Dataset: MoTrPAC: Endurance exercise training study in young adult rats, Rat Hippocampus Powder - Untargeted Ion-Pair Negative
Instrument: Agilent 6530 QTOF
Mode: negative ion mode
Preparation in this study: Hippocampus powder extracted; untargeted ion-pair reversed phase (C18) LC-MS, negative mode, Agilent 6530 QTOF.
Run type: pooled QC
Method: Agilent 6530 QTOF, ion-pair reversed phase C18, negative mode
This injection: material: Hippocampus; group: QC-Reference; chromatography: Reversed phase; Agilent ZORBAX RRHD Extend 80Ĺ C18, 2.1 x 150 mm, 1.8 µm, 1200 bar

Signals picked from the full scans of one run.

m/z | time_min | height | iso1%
629.011 | 1.58 | 8.9e2 | -
1132.063 | 1.58 | 8.9e2 | -
599.056 | 1.58 | 8.8e2 | -
991.045 | 1.58 | 8.5e2 | -
764.017 | 1.58 | 8.5e2 | -
1110.081 | 1.58 | 8.3e2 | -
967.147 | 1.58 | 8.0e2 | -
1116.097 | 1.58 | 7.9e2 | -
1176.011 | 1.58 | 7.3e2 | -
955.015 | 1.58 | 7.3e2 | -
607.036 | 1.59 | 1.3e3 | -
909.136 | 1.59 | 1.0e3 | -
770.032 | 1.59 | 1.0e3 | -
1094.116 | 1.59 | 1.0e3 | 47
1068.039 | 1.59 | 9.1e2 | -
807.989 | 1.59 | 9.0e2 | -
824.033 | 1.59 | 8.5e2 | -
867.088 | 1.59 | 8.4e2 | -
1090.021 | 1.59 | 8.4e2 | -
726.070 | 1.59 | 7.3e2 | -
1030.079 | 1.59 | 7.1e2 | -
970.981 | 1.59 | 7.0e2 | -
1150.042 | 1.59 | 6.4e2 | -
1052.070 | 1.61 | 8.3e2 | -
846.021 | 1.61 | 7.7e2 | -
748.050 | 1.63 | 1.0e3 | -
933.028 | 1.63 | 8.9e2 | -
644.985 | 1.63 | 8.0e2 | -
911.048 | 1.63 | 7.4e2 | -
401.985 | 1.66 | 7.3e2 | -
1129.966 | 1.66 | 6.4e2 | -
243.062 | 1.68 | 1.5e3 | -
326.001 | 1.68 | 7.4e2 | -
662.957 | 1.69 | 8.9e2 | -
234.975 | 1.69 | 7.5e2 | -
111.020 | 1.71 | 2.1e3 | -
482.981 | 1.71 | 6.0e2 | -
491.014 | 1.74 | 1.5e3 | -
955.971 | 1.74 | 1.0e3 | -
516.954 | 1.74 | 8.5e2 | -
375.135 | 1.74 | 7.8e2 | -
748.978 | 1.74 | 6.3e2 | -
563.995 | 1.76 | 1.4e3 | -
488.011 | 1.76 | 1.2e3 | -
559.066 | 1.76 | 9.3e2 | -
415.032 | 1.76 | 7.1e2 | -
490.010 | 1.76 | 6.3e2 | -
148.044 | 1.78 | 1.2e3 | -
577.039 | 1.78 | 9.9e2 | -
230.048 | 1.78 | 9.7e2 | -
565.992 | 1.78 | 9.1e2 | -
61.989 | 1.78 | 8.9e2 | -
656.941 | 1.78 | 7.5e2 | -
476.057 | 1.78 | 6.5e2 | -
648.994 | 1.78 | 6.2e2 | -
319.077 | 1.79 | 1.3e3 | -
388.036 | 1.79 | 1.1e3 | -
670.008 | 1.79 | 8.1e2 | -
683.962 | 1.79 | 7.6e2 | -
647.995 | 1.79 | 7.2e2 | -
728.004 | 1.79 | 7.0e2 | -
586.995 | 1.79 | 6.9e2 | -
659.039 | 1.79 | 6.8e2 | -
572.010 | 1.79 | 6.2e2 | -
469.032 | 1.79 | 5.9e2 | -
552.044 | 1.81 | 1.2e3 | -
523.979 | 1.81 | 9.0e2 | -
605.985 | 1.81 | 8.3e2 | -
546.024 | 1.81 | 8.0e2 | -
512.028 | 1.81 | 8.0e2 | -
594.029 | 1.81 | 7.6e2 | -
501.960 | 1.81 | 6.9e2 | -
470.039 | 1.83 | 1.5e3 | -
588.011 | 1.83 | 1.2e3 | -
570.014 | 1.83 | 1.1e3 | -
132.924 | 1.83 | 1.0e3 | -
115.921 | 1.83 | 8.1e2 | -
721.974 | 1.83 | 6.9e2 | -
641.073 | 1.83 | 6.3e2 | -
146.966 | 1.84 | 9.7e2 | -
422.998 | 1.84 | 9.3e2 | -
464.022 | 1.84 | 6.9e2 | -
483.987 | 1.84 | 6.6e2 | -
803.974 | 1.84 | 6.5e2 | -
374.994 | 1.84 | 6.2e2 | -
662.982 | 1.86 | 6.5e2 | -
234.977 | 1.88 | 1.0e3 | -
641.975 | 1.88 | 7.8e2 | -
650.936 | 1.88 | 6.5e2 | -
645.999 | 1.89 | 1.2e3 | -
656.965 | 1.89 | 9.1e2 | -
838.953 | 1.89 | 7.6e2 | -
922.903 | 1.89 | 6.4e2 | -
982.990 | 1.91 | 1.3e3 | -
616.917 | 1.91 | 1.1e3 | -
680.960 | 1.91 | 1.0e3 | -
804.968 | 1.91 | 6.7e2 | -
704.969 | 1.91 | 6.5e2 | -
820.950 | 1.93 | 9.0e2 | -
716.949 | 1.93 | 8.8e2 | -
659.947 | 1.93 | 8.5e2 | -
752.898 | 1.93 | 7.0e2 | -
522.972 | 1.93 | 6.8e2 | -
805.978 | 1.93 | 6.8e2 | -
592.938 | 1.94 | 1.3e3 | -
644.988 | 1.94 | 1.2e3 | -
696.923 | 1.94 | 1.2e3 | -
698.924 | 1.94 | 1.1e3 | -
557.971 | 1.94 | 7.2e2 | -
599.961 | 1.94 | 7.1e2 | -
602.975 | 1.94 | 7.1e2 | -
700.929 | 1.94 | 6.8e2 | -
483.993 | 1.94 | 6.2e2 | -
1062.013 | 1.94 | 6.1e2 | -
898.922 | 1.94 | 6.0e2 | -
505.001 | 1.96 | 1.3e3 | -
596.953 | 1.96 | 9.8e2 | -
860.924 | 1.96 | 9.7e2 | -
756.937 | 1.96 | 9.2e2 | 70
696.983 | 1.96 | 6.2e2 | -
518.950 | 1.96 | 6.1e2 | -
656.952 | 1.98 | 1.7e3 | -
217.003 | 1.98 | 1.3e3 | -
587.003 | 1.98 | 9.4e2 | -
135.031 | 1.98 | 8.5e2 | -
820.969 | 1.98 | 7.5e2 | -
622.963 | 1.98 | 6.0e2 | -
480.985 | 1.99 | 2.2e3 | -
545.014 | 1.99 | 1.8e3 | -
702.999 | 1.99 | 1.6e3 | -
720.976 | 1.99 | 1.6e3 | -
692.916 | 1.99 | 1.1e3 | -
627.015 | 1.99 | 1.1e3 | -
732.932 | 1.99 | 9.5e2 | -
762.966 | 1.99 | 9.4e2 | 71
818.921 | 1.99 | 8.5e2 | -
639.969 | 1.99 | 7.5e2 | -
682.959 | 1.99 | 7.4e2 | -
778.988 | 1.99 | 7.1e2 | -
479.009 | 1.99 | 6.9e2 | -
856.924 | 1.99 | 6.9e2 | -
598.956 | 2.01 | 1.4e3 | -
627.021 | 2.01 | 1.3e3 | -
814.935 | 2.01 | 1.3e3 | -
744.987 | 2.01 | 1.1e3 | -
674.943 | 2.01 | 1.0e3 | -
482.985 | 2.01 | 8.9e2 | -
516.952 | 2.01 | 8.1e2 | -
896.933 | 2.01 | 7.4e2 | -
532.978 | 2.01 | 7.0e2 | -
579.941 | 2.01 | 6.2e2 | -
498.982 | 2.03 | 1.4e3 | -
703.007 | 2.03 | 1.3e3 | -
614.922 | 2.03 | 1.2e3 | -
632.953 | 2.03 | 1.0e3 | -
722.967 | 2.03 | 9.5e2 | -
616.935 | 2.03 | 9.1e2 | -
708.877 | 2.03 | 8.4e2 | -
532.925 | 2.03 | 8.4e2 | -
858.916 | 2.03 | 7.9e2 | -
578.937 | 2.03 | 7.6e2 | -
735.938 | 2.03 | 7.0e2 | -
796.891 | 2.03 | 6.7e2 | -
580.986 | 2.04 | 1.6e3 | -
714.960 | 2.04 | 1.3e3 | -
234.976 | 2.04 | 1.1e3 | -
381.009 | 2.04 | 1.0e3 | -
640.967 | 2.04 | 9.8e2 | -
614.983 | 2.04 | 9.3e2 | -
492.957 | 2.04 | 9.1e2 | -
754.928 | 2.04 | 8.7e2 | -
660.941 | 2.04 | 8.3e2 | -
1079.938 | 2.04 | 7.5e2 | -
636.967 | 2.04 | 7.4e2 | -
577.943 | 2.04 | 7.0e2 | -
669.005 | 2.04 | 6.9e2 | -
634.884 | 2.04 | 6.8e2 | -
463.013 | 2.06 | 2.1e3 | -
539.000 | 2.06 | 2.1e3 | -
456.997 | 2.06 | 1.4e3 | -
574.957 | 2.06 | 1.3e3 | -
796.961 | 2.06 | 1.3e3 | -
576.942 | 2.06 | 1.1e3 | -
838.943 | 2.06 | 9.6e2 | -
878.957 | 2.06 | 8.7e2 | -
650.928 | 2.06 | 6.7e2 | -
621.000 | 2.08 | 2.0e3 | -
474.968 | 2.08 | 1.6e3 | -
562.989 | 2.08 | 1.5e3 | -
632.894 | 2.08 | 9.2e2 | -
844.964 | 2.08 | 8.2e2 | -
618.914 | 2.08 | 8.0e2 | -
600.955 | 2.08 | 7.2e2 | -
558.968 | 2.09 | 1.5e3 | -
658.943 | 2.09 | 1.1e3 | -
374.992 | 2.09 | 9.6e2 | -
784.999 | 2.09 | 7.6e2 | -
636.875 | 2.09 | 5.8e2 | -
460.012 | 2.11 | 6.4e2 | -
180.066 | 2.13 | 1.3e3 | -
664.009 | 2.13 | 7.1e2 | -
578.045 | 2.13 | 5.8e2 | -
409.130 | 2.16 | 1.6e3 | -
491.132 | 2.16 | 1.5e3 | -
480.203 | 2.16 | 1.5e3 | -
486.222 | 2.18 | 1.7e3 | -
562.205 | 2.18 | 1.4e3 | -
543.125 | 2.18 | 9.4e2 | -
683.263 | 2.18 | 9.1e2 | -
236.003 | 2.18 | 8.8e2 | -
415.149 | 2.18 | 8.6e2 | -
606.272 | 2.18 | 6.4e2 | -
446.068 | 2.19 | 1.3e3 | -
250.953 | 2.19 | 1.2e3 | -
644.212 | 2.19 | 1.1e3 | -
497.151 | 2.19 | 1.1e3 | -
132.924 | 2.19 | 1.0e3 | -
536.213 | 2.19 | 9.9e2 | -
639.298 | 2.19 | 9.2e2 | -
650.227 | 2.19 | 9.0e2 | -
624.136 | 2.19 | 7.8e2 | -
780.114 | 2.19 | 7.6e2 | -
659.096 | 2.19 | 7.3e2 | -
620.120 | 2.19 | 7.0e2 | -
851.176 | 2.19 | 6.5e2 | -
741.098 | 2.19 | 6.3e2 | -
568.225 | 2.21 | 1.5e3 | -
59.015 | 2.21 | 9.2e2 | -
607.075 | 2.21 | 8.3e2 | -
707.132 | 2.21 | 7.9e2 | -
558.078 | 2.21 | 7.5e2 | -
442.157 | 2.21 | 6.0e2 | -
610.072 | 2.23 | 1.2e3 | -
769.161 | 2.23 | 1.1e3 | -
540.108 | 2.23 | 1.1e3 | -
647.144 | 2.23 | 1.0e3 | -
573.136 | 2.23 | 9.9e2 | -
857.102 | 2.23 | 8.6e2 | -
636.055 | 2.23 | 8.4e2 | -
955.970 | 2.23 | 6.6e2 | -
546.041 | 2.24 | 1.8e3 | -
554.057 | 2.24 | 8.9e2 | -
562.986 | 2.24 | 7.6e2 | -
799.100 | 2.26 | 8.6e2 | -
787.140 | 2.26 | 7.0e2 | -
720.982 | 2.28 | 8.1e2 | -
143.992 | 2.29 | 1.4e3 | -
710.047 | 2.29 | 1.2e3 | -
652.052 | 2.29 | 9.9e2 | -
798.066 | 2.29 | 8.7e2 | -
646.019 | 2.31 | 1.2e3 | -
693.181 | 2.31 | 9.0e2 | -
625.134 | 2.31 | 7.5e2 | -
452.083 | 2.33 | 1.9e3 | -
616.086 | 2.33 | 1.6e3 | -
117.929 | 2.33 | 1.5e3 | -
781.116 | 2.33 | 1.5e3 | -
606.174 | 2.33 | 1.0e3 | -
863.125 | 2.33 | 1.0e3 | -
676.233 | 2.34 | 2.1e3 | -
694.206 | 2.34 | 2.0e3 | -
588.113 | 2.34 | 1.5e3 | -
700.224 | 2.34 | 1.4e3 | -
771.298 | 2.34 | 1.4e3 | -
852.191 | 2.34 | 1.4e3 | -
453.192 | 2.34 | 1.3e3 | -
696.203 | 2.34 | 1.2e3 | -
499.067 | 2.34 | 1.0e3 | -
376.098 | 2.34 | 1.0e3 | -
626.139 | 2.34 | 9.1e2 | -
840.241 | 2.34 | 8.2e2 | -
676.135 | 2.34 | 8.0e2 | -
742.397 | 2.36 | 2.2e3 | -
536.219 | 2.36 | 2.1e3 | -
215.065 | 2.36 | 2.1e3 | -
747.306 | 2.36 | 1.9e3 | -
776.210 | 2.36 | 1.8e3 | -
478.142 | 2.36 | 1.8e3 | -
770.189 | 2.36 | 1.8e3 | -
702.295 | 2.36 | 1.6e3 | -
824.400 | 2.36 | 1.6e3 | -
380.177 | 2.36 | 1.6e3 | -
818.379 | 2.36 | 1.5e3 | -
688.186 | 2.36 | 1.3e3 | -
714.245 | 2.36 | 1.3e3 | -
687.162 | 2.36 | 1.3e3 | -
643.172 | 2.36 | 1.2e3 | -
535.110 | 2.36 | 1.2e3 | -
528.068 | 2.36 | 1.2e3 | -
629.153 | 2.36 | 1.2e3 | -
567.191 | 2.36 | 1.1e3 | -
588.209 | 2.36 | 1.0e3 | -
277.084 | 2.36 | 1.0e3 | -
665.153 | 2.36 | 1.0e3 | -
582.178 | 2.36 | 1.0e3 | -
487.089 | 2.36 | 9.5e2 | -
764.259 | 2.36 | 9.4e2 | -
923.266 | 2.36 | 8.7e2 | -
461.125 | 2.36 | 6.9e2 | -
124.008 | 2.38 | 2.1e3 | -
576.162 | 2.38 | 2.0e3 | -
601.268 | 2.38 | 1.9e3 | -
677.342 | 2.38 | 1.9e3 | -
618.221 | 2.38 | 1.9e3 | -
448.194 | 2.38 | 1.9e3 | -
459.126 | 2.38 | 1.8e3 | -
705.136 | 2.38 | 1.7e3 | -
689.295 | 2.38 | 1.6e3 | -
547.149 | 2.38 | 1.5e3 | -
736.379 | 2.38 | 1.5e3 | -
836.351 | 2.38 | 1.5e3 | -
607.291 | 2.38 | 1.4e3 | -
670.216 | 2.38 | 1.3e3 | -
558.164 | 2.38 | 1.3e3 | -
758.237 | 2.38 | 1.3e3 | -
517.137 | 2.38 | 1.3e3 | -
614.201 | 2.38 | 1.3e3 | -
748.417 | 2.38 | 1.2e3 | -
512.079 | 2.38 | 1.2e3 | -
377.123 | 2.38 | 1.1e3 | -
620.220 | 2.38 | 1.1e3 | -
570.144 | 2.38 | 1.1e3 | -
900.386 | 2.38 | 1.1e3 | -
847.283 | 2.38 | 1.0e3 | -
685.275 | 2.38 | 1.0e3 | -
563.170 | 2.38 | 9.0e2 | -
645.171 | 2.38 | 8.7e2 | -
560.147 | 2.38 | 8.6e2 | -
708.310 | 2.38 | 7.9e2 | -
505.086 | 2.38 | 7.8e2 | -
839.134 | 2.38 | 6.9e2 | -
549.216 | 2.39 | 2.2e3 | -
561.171 | 2.39 | 2.1e3 | -
682.254 | 2.39 | 2.0e3 | -
130.088 | 2.39 | 1.9e3 | -
617.112 | 2.39 | 1.9e3 | -
365.169 | 2.39 | 1.7e3 | -
753.328 | 2.39 | 1.5e3 | -
765.276 | 2.39 | 1.4e3 | -
696.278 | 2.39 | 1.3e3 | -
555.235 | 2.39 | 1.3e3 | -
621.128 | 2.39 | 1.2e3 | -
787.138 | 2.39 | 1.1e3 | -
532.197 | 2.39 | 1.1e3 | -
759.256 | 2.39 | 1.1e3 | -
701.101 | 2.39 | 1.0e3 | -
806.152 | 2.39 | 1.0e3 | -
841.264 | 2.39 | 1.0e3 | -
878.257 | 2.39 | 9.3e2 | -
690.190 | 2.39 | 8.4e2 | -
727.173 | 2.39 | 8.0e2 | -
682.144 | 2.39 | 7.8e2 | -
912.143 | 2.39 | 7.7e2 | -
835.196 | 2.39 | 6.9e2 | -
934.194 | 2.39 | 6.4e2 | -
625.199 | 2.41 | 1.9e3 | -
631.219 | 2.41 | 1.8e3 | -
611.178 | 2.41 | 1.8e3 | -
599.143 | 2.41 | 1.6e3 | -
543.128 | 2.41 | 1.4e3 | -
641.129 | 2.41 | 1.2e3 | -
99.926 | 2.41 | 1.2e3 | -
402.160 | 2.41 | 1.0e3 | -
741.111 | 2.41 | 9.3e2 | -
464.038 | 2.41 | 9.2e2 | -
805.122 | 2.41 | 7.0e2 | -
780.115 | 2.41 | 7.0e2 | -
699.117 | 2.43 | 1.8e3 | -
576.105 | 2.43 | 1.5e3 | -
458.102 | 2.43 | 1.3e3 | -
446.065 | 2.43 | 1.2e3 | -
430.077 | 2.43 | 1.2e3 | -
681.144 | 2.43 | 9.7e2 | -
799.086 | 2.43 | 9.3e2 | -
674.131 | 2.43 | 9.0e2 | -
536.062 | 2.43 | 8.4e2 | -
554.129 | 2.44 | 1.2e3 | -
141.017 | 2.44 | 1.1e3 | -
588.064 | 2.44 | 9.1e2 | -
810.025 | 2.44 | 7.7e2 | -
658.165 | 2.44 | 7.5e2 | -
577.098 | 2.44 | 7.4e2 | -
628.043 | 2.46 | 2.1e3 | -
552.059 | 2.46 | 2.0e3 | -
1053.951 | 2.46 | 1.1e3 | -
630.041 | 2.46 | 1.0e3 | -
792.049 | 2.46 | 1.0e3 | -
786.040 | 2.46 | 8.2e2 | -
863.117 | 2.46 | 6.9e2 | -
288.077 | 2.46 | 6.8e2 | -
505.035 | 2.48 | 1.6e3 | -
470.055 | 2.48 | 1.6e3 | -
704.030 | 2.48 | 9.4e2 | -
703.009 | 2.48 | 7.8e2 | -
710.044 | 2.49 | 1.8e3 | -
634.062 | 2.49 | 1.7e3 | -
370.081 | 2.49 | 1.1e3 | -
692.073 | 2.49 | 1.0e3 | -
698.087 | 2.49 | 8.5e2 | -
610.069 | 2.51 | 1.2e3 | -
